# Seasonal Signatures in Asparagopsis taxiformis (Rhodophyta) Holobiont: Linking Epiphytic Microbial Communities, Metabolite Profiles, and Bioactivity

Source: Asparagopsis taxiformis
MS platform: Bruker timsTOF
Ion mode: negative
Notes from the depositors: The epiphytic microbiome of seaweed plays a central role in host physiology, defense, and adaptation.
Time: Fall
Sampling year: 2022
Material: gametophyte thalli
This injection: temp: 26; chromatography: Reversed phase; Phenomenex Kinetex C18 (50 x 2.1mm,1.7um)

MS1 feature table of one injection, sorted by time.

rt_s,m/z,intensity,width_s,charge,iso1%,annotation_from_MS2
580,629.442,1.2e4,5,-,-,C38H61O7-
580,531.120,9.1e3,9,1,34,
580,395.317,8.1e3,5,-,-,
580,443.194,5.7e3,19,1,30,
580,573.212,3.5e3,13,-,-,
580,720.296,3.1e3,9,-,-,
584,295.265,1.5e5,14,1,22,
584,529.463,3.3e3,10,-,-,
585,592.467,3.8e3,33,-,-,
588,369.301,1.2e4,8,1,21,
591,339.327,8.3e3,11,-,-,
593,735.367,8.0e3,7,-,-,
593,733.368,7.5e3,7,-,-,
593,473.283,7.4e3,9,-,-,
593,611.272,7.2e3,11,-,-,
593,556.059,6.0e3,9,-,-,
593,612.274,4.8e3,11,-,-,
593,488.258,3.3e3,11,-,-,
595,700.324,1.6e5,15,1,32,
595,658.278,3.3e4,11,1,31,
595,312.291,3.0e4,19,1,22,
595,516.288,2.9e4,15,1,31,
595,640.303,2.2e4,15,1,29,
595,672.293,1.7e4,11,1,26,
595,476.276,1.2e4,14,1,28,
595,496.282,1.1e4,15,1,34,
595,391.021,1.0e4,15,-,-,
595,556.301,7.9e3,14,1,29,
595,666.303,6.4e3,15,1,36,
595,405.037,6.3e3,15,-,-,
595,680.318,6.2e3,17,1,37,
595,536.295,4.1e3,14,-,-,
595,679.277,3.5e3,77,-,-,
595,345.016,3.5e3,12,-,-,
595,305.004,3.0e3,15,-,-,
597,283.264,1.4e6,7,1,18,
597,686.309,3.9e5,15,1,32,
597,613.560,2.6e4,9,1,46,
597,676.279,1.4e4,14,1,31,
597,297.280,6.8e3,7,-,-,
597,332.297,5.8e3,17,-,-,
597,351.252,5.0e3,7,-,-,
597,499.110,3.5e3,9,-,-,
597,497.112,3.3e3,9,-,-,
599,482.969,4.0e3,20,-,-,
600,441.263,4.7e3,60,1,36,
602,480.953,2.5e4,10,1,19,
604,309.281,2.4e4,8,1,25,
604,353.216,1.3e4,16,1,16,
605,397.333,6.2e3,12,1,22,
605,134.895,5.9e3,108,-,-,
607,295.228,3.9e3,12,-,-,
607,285.127,3.0e3,33,-,-,
609,445.369,9.4e3,11,1,31,
611,545.458,4.7e4,7,1,41,C35H61O4-
611,488.388,1.6e4,6,-,-,
611,507.406,1.1e4,7,-,-,
611,140.938,6.1e3,9,-,-,
611,221.155,6.1e3,9,-,-,
611,138.940,5.9e3,11,-,-,
612,451.294,9.9e3,112,-,-,
614,172.911,3.9e4,8,-,-,
614,405.286,5.6e3,79,1,36,
614,696.615,4.8e3,68,-,-,
614,328.286,3.6e3,9,-,-,
616,827.552,6.9e3,8,-,-,
616,720.295,5.6e3,9,-,-,
620,311.296,3.2e4,8,-,-,
620,697.408,4.4e3,9,-,-,
620,392.314,4.0e3,19,-,-,
620,977.641,3.9e3,17,1,70,
622,375.294,8.7e4,71,1,29,
622,963.626,4.1e3,17,1,58,
624,389.310,1.4e5,79,1,27,
624,367.359,1.9e4,15,1,25,
624,367.232,1.1e4,18,1,31,
624,459.327,8.7e3,8,-,-,
626,316.132,4.0e3,9,-,-,
628,676.279,1.3e4,17,1,36,
628,323.297,1.1e4,7,-,-,
628,365.266,4.4e3,42,1,31,
629,686.310,1.8e5,15,1,31,
629,700.325,7.0e4,15,1,34,
629,297.281,3.7e4,7,1,20,
629,540.256,2.1e4,6,-,-,
629,554.272,1.0e4,6,1,40,
629,530.228,9.5e3,6,-,-,
629,516.288,8.9e3,15,-,-,
629,577.403,5.2e3,69,1,39,
629,476.277,4.6e3,15,1,33,
629,391.022,4.5e3,15,-,-,
629,332.296,4.0e3,20,-,-,
629,496.283,3.9e3,15,-,-,
629,405.037,3.4e3,15,-,-,
631,216.833,3.4e3,137,-,-,
635,329.289,1.2e5,44,1,25,
635,182.989,4.3e3,186,-,-,
637,668.318,1.3e4,11,1,34,
637,417.341,5.8e3,73,-,-,
637,682.335,5.6e3,11,1,30,
637,479.374,5.3e3,7,-,-,
637,465.359,4.9e3,7,-,-,
637,351.203,3.6e3,112,-,-,
638,519.391,2.9e5,86,1,39,
638,831.675,9.7e3,73,1,65,
638,832.324,5.9e3,30,1,39,
638,465.188,3.6e3,26,-,-,
638,328.286,3.5e3,11,-,-,
638,452.295,3.2e3,112,-,-,
640,449.295,4.7e4,100,1,39,
640,365.285,3.3e4,11,1,30,
640,823.558,1.3e4,15,1,54,
640,837.573,1.3e4,15,1,50,
640,411.291,8.0e3,11,1,34,
640,663.488,6.8e3,91,-,-,
640,547.422,6.8e3,82,1,47,
640,813.528,6.4e3,13,1,53,
640,818.308,5.9e3,30,1,36,
640,720.296,5.9e3,11,1,39,
640,734.309,3.5e3,13,-,-,
642,112.986,2.3e4,108,-,-,
642,690.581,1.1e4,69,1,32,
642,161.101,5.9e3,55,-,-,
642,680.595,5.1e3,28,1,49,
642,549.384,4.4e3,63,-,-,
642,761.544,3.7e3,8,-,-,
642,736.289,3.6e3,15,-,-,
644,311.296,1.6e4,13,-,-,
644,326.271,1.2e4,11,1,22,
644,395.390,6.2e3,19,1,30,
644,666.540,4.9e3,49,-,-,
644,509.262,4.5e3,117,-,-,
644,747.528,4.4e3,13,1,46,
644,307.196,4.1e3,74,-,-,
644,100.934,3.7e3,106,-,-,
646,694.610,3.2e3,30,-,-,
648,116.929,4.2e4,60,-,-,
648,713.439,2.7e4,9,1,45,
648,118.918,7.3e3,107,-,-,
648,381.247,5.2e3,13,-,-,
650,126.905,1.3e6,9,-,-,
650,172.911,7.3e4,8,-,-,
650,534.178,3.7e4,8,1,25,
650,196.843,1.4e4,8,-,-,
650,198.840,7.7e3,8,-,-,
650,117.929,4.9e3,58,-,-,
650,545.210,3.0e3,8,-,-,
652,665.537,1.0e4,50,-,-,
652,372.304,6.6e3,8,-,-,
652,664.491,3.5e3,79,-,-,
654,336.328,1.8e5,7,1,26,
654,786.673,1.9e4,58,-,-,
654,396.349,1.8e4,7,1,30,
654,232.925,8.3e3,9,-,-,
654,172.958,7.2e3,28,-,-,
654,292.893,4.2e3,9,-,-,
654,621.353,3.5e3,36,1,45,
654,737.470,3.1e3,50,-,-,
655,617.483,8.0e4,74,1,52,
655,534.409,5.6e4,57,1,34,
655,641.573,3.4e4,46,1,51,
655,654.303,3.2e4,7,1,26,
655,484.306,1.8e4,7,-,-,
655,467.233,5.1e3,54,1,35,
655,655.508,4.5e3,33,1,39,
655,759.618,3.8e3,66,-,-,
655,501.417,3.0e3,58,-,-,
657,462.359,4.6e4,7,1,32,
657,715.610,8.0e3,62,1,69,
657,578.269,7.7e3,16,1,36,
657,761.579,5.9e3,66,1,61,
657,729.626,5.5e3,44,1,60,
657,537.394,3.9e3,49,-,-,
657,320.998,3.9e3,13,-,-,
657,755.528,3.3e3,24,1,57,
659,718.315,1.0e6,15,1,30,
659,704.299,9.4e5,16,1,32,
659,312.291,3.1e5,16,1,22,
659,694.271,2.4e5,13,1,28,
659,509.362,1.9e5,33,1,38,
659,687.579,1.4e5,65,1,54,
659,677.550,9.1e4,25,1,53,
659,701.594,9.0e4,49,1,52,
659,533.352,5.9e4,46,1,40,
659,423.028,4.7e4,16,1,11,
659,579.358,3.0e4,69,1,45,
659,785.670,2.7e4,57,-,-,
659,653.459,2.7e4,26,1,52,
659,551.363,2.2e4,48,1,42,
659,409.012,2.2e4,16,1,10,
659,598.275,1.8e4,15,1,32,
659,365.165,1.6e4,60,1,27,
659,658.293,1.2e4,15,1,36,
659,124.924,1.0e4,40,-,-,
659,787.673,9.0e3,55,1,37,
659,126.922,9.0e3,40,-,-,
659,705.580,7.4e3,25,1,50,
659,569.329,7.1e3,22,1,43,
659,638.288,6.0e3,16,1,34,
659,140.938,5.2e3,14,-,-,
659,481.426,4.7e3,9,-,-,
659,623.351,4.1e3,34,-,-,
659,515.282,4.0e3,46,-,-,
659,485.271,3.5e3,32,-,-,
661,473.385,2.3e5,64,1,36,
661,533.407,1.4e5,57,-,-,
661,239.078,3.9e4,68,1,16,
661,587.340,3.7e4,47,1,41,
661,773.542,3.2e4,13,1,47,
661,787.558,2.5e4,12,1,50,
661,593.374,2.2e4,52,1,47,
661,611.330,1.0e4,51,1,49,
661,306.200,9.8e3,80,-,-,
661,821.646,9.5e3,25,1,74,
661,677.450,9.2e3,40,1,52,
661,597.368,7.6e3,40,1,43,
661,293.176,6.7e3,155,1,21,
661,138.940,5.9e3,14,-,-,
661,727.537,4.8e3,13,1,45,
661,723.455,4.8e3,68,1,59,
661,465.338,4.7e3,8,-,-,
661,357.320,4.4e3,35,-,-,
661,419.152,4.2e3,38,1,33,
661,525.311,4.0e3,59,1,42,
661,719.552,3.7e3,20,1,54,
661,715.421,3.6e3,11,-,-,
661,479.306,3.3e3,53,1,45,
663,493.390,3.8e4,8,1,33,
663,648.312,1.3e4,10,1,30,
663,763.514,1.2e4,13,1,48,
663,668.319,9.2e3,13,1,38,
663,662.327,7.3e3,10,1,40,
663,127.001,4.3e3,49,-,-,
663,403.325,3.8e3,73,-,-,
663,732.331,3.4e3,22,-,-,
663,141.017,3.3e3,25,-,-,
663,647.307,3.3e3,30,-,-,
663,657.336,3.0e3,44,-,-,
665,380.715,2.1e4,48,-,-,
665,479.374,1.9e4,6,1,36,
665,425.364,5.4e3,15,1,36,
665,221.067,4.3e3,61,-,-,
665,299.045,3.6e3,63,-,-,
666,311.296,1.2e5,7,-,-,
669,242.790,1.8e4,6,-,-,
669,334.727,3.9e3,9,-,-,
669,416.253,3.1e3,5,-,-,
670,337.312,6.0e4,6,1,25,
670,240.793,1.6e4,6,-,-,
670,564.345,5.1e3,5,-,-,
670,244.788,4.4e3,6,-,-,
670,332.728,3.8e3,10,-,-,
670,418.252,3.3e3,5,-,-,
671,543.270,3.7e3,5,-,-,
671,545.267,3.7e3,5,-,-,
673,434.309,1.6e4,6,1,24,
673,660.326,3.8e3,9,-,-,
674,364.323,2.5e4,7,1,29,
674,569.223,3.2e3,14,-,-,
675,320.998,3.5e3,14,-,-,
677,481.332,3.2e3,6,-,-,
679,460.344,2.8e4,6,1,30,
679,422.328,4.9e3,6,-,-,
680,483.348,4.2e3,10,-,-,
680,353.343,4.0e3,11,-,-,
681,282.281,2.3e4,10,1,21,
681,672.274,4.6e3,11,-,-,
683,640.302,4.1e3,12,-,-,
684,686.309,1.4e5,10,1,34,
684,700.324,4.8e4,11,1,31,
684,676.279,1.4e4,12,1,27,
688,430.162,4.7e3,8,-,-,
689,613.173,3.9e3,18,-,-,
697,154.948,4.8e3,45,-,-,
699,236.917,3.2e4,16,-,-,
699,238.913,1.8e4,15,-,-,
699,237.916,6.1e3,15,-,-,
700,318.886,5.9e3,10,-,-,
700,240.908,4.3e3,14,-,-,
700,376.857,3.9e3,13,-,-,
700,378.853,3.6e3,12,-,-,
702,178.945,6.2e3,12,-,-,
703,134.895,7.9e3,21,-,-,
703,276.875,5.1e3,16,-,-,
703,180.941,3.7e3,11,-,-,
704,176.950,4.0e3,20,-,-,
704,136.892,3.3e3,18,-,-,
711,246.899,5.9e3,19,-,-,
711,286.892,5.1e3,18,-,-,
714,392.856,4.1e3,24,-,-,
715,118.952,6.9e3,19,-,-,
715,352.863,6.3e3,20,-,-,
715,458.828,3.2e3,20,-,-,
723,162.960,4.2e3,56,-,-,
724,116.929,5.1e4,60,-,-,
724,350.871,5.1e3,43,-,-,
725,117.929,6.3e3,58,-,-,
725,456.836,4.4e3,37,-,-,
725,140.978,4.0e3,55,-,-,
726,824.726,6.7e3,26,-,-,
726,310.878,3.7e3,51,-,-,
728,334.897,3.2e4,39,-,-,
728,206.950,1.4e4,53,-,-,
728,376.907,3.4e3,42,-,-,
728,114.934,3.0e3,45,-,-,
729,612.798,1.2e4,28,-,-,
729,312.915,1.2e4,44,-,-,
729,559.816,3.6e3,25,-,-,
730,718.762,5.4e3,27,-,-,
731,506.833,1.1e4,33,-,-,
731,417.862,3.4e3,37,-,-,
731,620.786,3.2e3,27,-,-,
732,579.813,4.7e3,27,-,-,
732,665.781,3.9e3,25,-,-,
732,640.783,3.6e3,27,-,-,
733,400.869,4.2e4,34,1,8,
733,685.778,3.2e3,23,-,-,
734,440.861,1.6e4,34,-,-,
734,632.795,4.2e3,28,-,-,
734,434.855,3.6e3,53,-,-,
734,375.871,3.5e3,32,-,-,
735,367.883,1.1e4,26,-,-,
735,195.906,3.0e3,66,-,-,
736,188.940,3.3e4,55,-,-,
736,122.968,9.3e3,54,-,-,
736,416.843,6.1e3,40,-,-,
736,408.856,4.2e3,28,-,-,
737,294.904,2.5e4,41,-,-,
737,347.887,1.2e4,25,-,-,
737,546.826,5.0e3,32,-,-,
737,384.877,4.2e3,35,-,-,
737,416.900,3.2e3,36,-,-,
738,100.986,1.7e4,41,-,-,
739,144.976,2.0e4,45,-,-,
739,141.017,4.6e3,123,-,-,
741,194.906,1.6e4,66,-,-,
742,228.932,2.2e4,52,-,-,
751,370.873,3.0e3,40,-,-,
813,222.915,4.0e3,54,-,-,
813,328.881,4.0e3,53,-,-,
818,310.878,3.4e3,51,-,-,
820,144.965,3.9e3,13,-,-,
822,299.045,3.2e3,13,-,-,
823,239.078,3.1e4,9,1,16,
823,261.060,7.9e3,9,-,-,
823,221.067,5.4e3,9,-,-,
824,301.052,4.1e3,9,-,-,
825,293.176,6.5e4,6,1,19,
825,236.105,1.8e4,6,-,-,
825,221.154,1.2e4,6,-,-,
825,220.147,8.2e3,6,-,-,
825,315.158,4.9e3,6,-,-,
825,162.960,3.7e3,52,-,-,
830,334.897,1.5e4,41,-,-,
830,400.868,1.2e4,39,-,-,
830,506.833,3.0e3,34,-,-,
832,440.861,5.5e3,38,-,-,
833,122.968,1.1e4,50,-,-,
833,416.842,3.5e3,40,-,-,
833,244.906,3.3e3,47,-,-,
834,394.852,4.2e3,54,-,-,
834,350.871,3.7e3,44,-,-,
835,277.185,9.9e3,7,-,-,
835,209.155,3.0e3,4,-,-,
837,235.122,1.4e4,7,-,-,
837,221.155,9.6e3,7,-,-,
837,292.193,6.5e3,7,-,-,
837,265.149,3.4e3,5,-,-,
838,291.201,6.8e3,6,-,-,
839,206.155,3.1e3,5,-,-,
840,311.169,4.3e3,6,-,-,
842,305.216,5.1e3,6,-,-,
844,325.185,3.9e3,7,-,-,
849,339.200,3.6e3,6,-,-,
853,473.283,4.0e3,5,-,-,
859,199.171,3.4e3,5,-,-,
863,389.309,1.0e4,33,-,-,
863,408.268,7.6e3,38,-,-,
864,329.289,1.8e4,41,-,-,
864,305.198,1.7e4,35,1,28,
864,365.165,7.7e3,32,-,-,
864,511.360,3.1e3,26,-,-,
868,473.385,1.0e4,32,1,39,
868,533.407,4.7e3,30,-,-,
868,330.291,4.5e3,43,-,-,
868,390.312,3.2e3,33,-,-,
869,718.316,4.3e3,41,1,35,
869,429.248,3.8e3,42,-,-,
870,443.242,9.7e3,27,1,31,
871,407.266,2.5e4,38,-,-,
871,172.958,3.5e3,32,-,-,
872,509.362,6.7e3,26,1,44,
872,467.287,5.1e3,30,-,-,
872,677.550,3.0e3,25,1,55,
879,205.160,4.0e4,7,1,17,
879,239.202,3.2e3,7,-,-,
885,227.202,1.8e4,7,-,-,
